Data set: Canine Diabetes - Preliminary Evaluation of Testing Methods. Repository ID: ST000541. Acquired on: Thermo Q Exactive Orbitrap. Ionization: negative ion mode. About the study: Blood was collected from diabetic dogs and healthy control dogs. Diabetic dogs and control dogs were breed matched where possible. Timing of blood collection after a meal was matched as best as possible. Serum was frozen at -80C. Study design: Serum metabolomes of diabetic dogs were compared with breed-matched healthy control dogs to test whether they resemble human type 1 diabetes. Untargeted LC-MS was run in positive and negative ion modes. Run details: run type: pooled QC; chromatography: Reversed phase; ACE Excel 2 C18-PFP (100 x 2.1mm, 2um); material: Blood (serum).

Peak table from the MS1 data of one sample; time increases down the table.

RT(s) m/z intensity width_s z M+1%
686 431.005 8.2e4 1 - -
686 707.201 4.8e4 3 1 53
686 417.128 5.4e4 3 - -
687 965.338 6.3e4 2 - -
687 645.231 5.8e4 2 - -
687 449.065 1.6e5 3 - -
687 451.066 9.4e4 2 - -
687 400.124 8.9e4 3 - -
687 967.335 8.0e4 1 1 78
687 165.019 3.4e4 3 - -
687 100.003 2.2e5 3 - -
687 145.052 1.5e5 1 - -
687 116.050 1.5e5 2 - -
687 122.036 1.0e5 1 - -
687 131.036 9.3e4 1 - -
687 185.072 8.7e4 1 - -
687 423.094 8.4e4 2 - -
687 275.068 8.3e4 2 - -
687 124.051 5.8e4 1 - -
687 110.036 9.3e4 1 - -
687 366.131 8.1e4 2 - -
687 691.232 2.2e5 3 1 45
687 388.113 1.8e5 4 - -
687 697.175 7.4e4 3 - -
687 98.995 5.0e4 2 - -
687 157.077 3.6e4 2 - -
688 362.098 1.1e5 4 - -
688 303.687 6.4e4 2 - -
688 699.171 5.7e4 1 - -
688 131.070 2.9e4 2 - -
688 363.091 2.2e5 4 1 19
688 429.006 1.5e5 3 - -
688 164.836 1.2e5 4 - -
688 185.059 7.0e4 1 - -
688 501.080 1.0e5 4 1 28
688 155.108 8.2e4 1 - -
688 429.082 5.6e4 2 - -
688 687.219 4.2e4 1 - -
688 709.202 3.9e4 3 - -
688 88.988 9.0e4 1 - -
688 163.063 4.3e4 1 - -
688 330.987 3.2e4 1 - -
689 170.871 1.1e5 2 - -
689 172.868 6.5e4 2 - -
689 507.096 5.4e4 2 - -
689 248.980 4.5e4 5 - -
689 423.064 4.4e4 1 - -
689 389.116 3.2e4 1 - -
689 126.881 4.4e4 3 - -
689 128.878 3.4e4 3 - -
689 248.960 1.5e5 104 - -
689 158.979 1.5e5 56 1 15
689 213.015 1.2e5 8 - -
689 93.007 1.1e5 8 - -
689 146.961 1.1e5 46 - -
689 196.025 1.0e5 60 1 24
689 107.036 5.9e4 1 - -
690 119.947 1.9e5 86 - -
690 113.989 1.5e5 333 - -
690 170.944 8.9e4 68 - -
690 172.941 2.9e4 58 - -
690 197.963 1.3e5 66 - -
690 178.949 7.3e4 46 - -
690 265.142 2.9e4 2 - -
690 166.924 9.8e4 56 - -
690 183.102 3.1e4 3 - -
691 378.918 3.1e4 51 - -
692 164.957 6.7e4 80 - -
692 83.036 4.0e4 57 - -
692 93.020 3.1e4 2 - -
692 128.960 4.0e4 99 - -
692 112.015 5.4e4 2 - -
692 98.024 5.1e4 7 - -
692 121.052 4.2e4 3 - -
692 75.008 4.0e4 134 - -
692 135.031 3.2e4 3 - -
693 331.249 5.7e4 3 1 21
693 88.988 9.2e4 2 - -
694 270.207 3.5e4 2 - -
695 93.007 1.3e5 5 - -
695 343.224 3.8e4 2 1 20
696 310.931 7.3e4 59 - -
697 93.007 1.1e5 1 - -
697 152.047 3.5e4 3 - -
697 115.015 3.4e4 54 - -
697 140.046 3.4e4 1 - -
697 84.990 2.9e4 105 - -
698 251.092 6.7e4 3 - -
698 459.191 3.8e4 4 1 24
698 92.975 3.0e4 68 - -
698 207.103 7.9e4 2 1 12
698 304.914 4.4e4 36 - -
698 207.931 4.4e4 53 - -
699 89.024 1.2e5 94 - -
699 331.239 8.6e4 3 1 14
699 365.210 1.0e5 4 - -
699 232.915 4.9e4 52 - -
699 101.024 4.3e4 114 - -
699 367.207 3.6e4 4 1 24
699 93.007 1.1e5 2 - -
699 253.144 6.7e4 3 1 19
699 398.224 5.4e4 4 1 18
700 90.980 4.7e4 33 - -
700 465.208 3.9e4 3 1 24
700 387.192 3.7e4 3 - -
700 127.874 3.0e4 32 - -
700 588.330 2.9e4 29 - -
700 237.113 3.3e4 2 - -
700 94.925 4.7e4 68 - -
701 107.036 8.7e4 4 - -
701 201.150 5.8e4 3 - -
702 122.036 6.8e4 3 - -
702 136.052 6.6e4 4 - -
702 331.250 8.0e4 2 1 23
703 93.007 1.1e5 8 - -
704 92.928 6.6e4 99 - -
706 121.052 6.0e4 2 - -
706 148.052 5.1e4 3 - -
706 149.047 3.3e4 2 - -
706 152.047 3.3e4 2 - -
706 311.186 1.4e5 2 1 20
707 193.087 6.6e4 3 1 11
709 93.007 1.1e5 2 - -
709 325.202 8.0e4 2 1 24
709 253.181 3.0e4 2 - -
709 149.047 3.4e4 3 - -
709 90.933 5.4e4 22 - -
710 91.030 6.0e4 33 - -
711 287.223 3.0e4 3 - -
712 207.139 1.3e5 3 1 18
712 107.036 1.2e5 2 - -
712 93.007 1.1e5 2 - -
712 107.025 5.4e4 1 - -
712 108.020 3.2e4 1 - -
712 201.991 1.3e5 3 1 8
712 88.988 1.1e5 7 - -
713 93.007 1.1e5 1 - -
713 331.249 8.4e4 2 1 22
714 238.932 3.6e4 82 - -
714 104.954 1.6e5 111 - -
714 307.155 6.4e4 3 1 20
714 316.948 4.4e4 95 - -
715 88.988 1.4e5 3 - -
715 93.007 1.1e5 4 - -
716 117.019 5.6e4 3 - -
716 401.294 2.9e4 2 - -
717 94.980 3.4e4 112 - -
717 240.088 2.0e5 3 1 12
717 197.082 1.1e5 3 1 11
718 382.148 5.3e4 2 1 21
719 93.007 1.1e5 3 - -
720 257.176 7.8e4 2 1 19
720 90.933 6.0e4 10 - -
721 183.102 5.2e4 3 - -
721 201.150 4.1e4 3 1 17
723 166.051 3.8e4 4 - -
724 114.990 5.9e4 139 - -
724 279.160 5.5e4 2 1 25
725 93.007 1.1e5 2 - -
726 236.142 6.7e4 3 1 17
726 177.092 7.8e4 3 1 12
726 211.134 3.1e4 3 - -
726 121.944 6.4e4 79 - -
727 220.146 5.4e4 2 - -
727 236.106 1.3e5 2 1 11
727 329.152 1.1e5 2 1 18
727 221.154 1.0e5 2 1 16
727 273.207 8.1e4 2 1 16
727 431.221 4.5e4 2 1 28
727 429.151 4.4e4 2 1 23
727 351.134 4.3e4 2 1 29
727 423.133 3.5e4 2 1 24
727 395.244 5.6e4 2 1 25
728 146.966 2.2e5 84 - -
729 90.933 6.3e4 10 - -
729 169.123 6.4e4 3 - -
730 82.954 5.4e4 80 - -
730 377.158 5.6e4 2 1 27
730 355.176 2.9e4 2 - -
731 93.007 1.1e5 3 - -
732 243.196 6.0e4 2 - -
732 140.986 1.8e5 332 - -
733 307.155 3.4e4 3 - -
733 93.007 1.2e5 5 - -
734 107.036 1.6e5 2 - -
734 88.988 1.4e5 2 - -
734 88.004 7.3e4 58 - -
734 148.052 6.3e4 2 - -
734 108.020 3.6e4 2 - -
736 435.296 4.0e4 3 1 31
737 93.007 1.2e5 7 - -
737 287.223 4.4e4 3 1 23
737 136.895 9.1e4 68 - -
739 90.933 7.2e4 12 - -
739 343.212 4.0e4 3 1 22
739 209.155 2.9e4 2 - -
740 425.268 6.3e4 3 1 23
743 322.886 3.0e4 90 - -
744 93.007 1.2e5 2 - -
744 90.980 4.6e4 30 - -
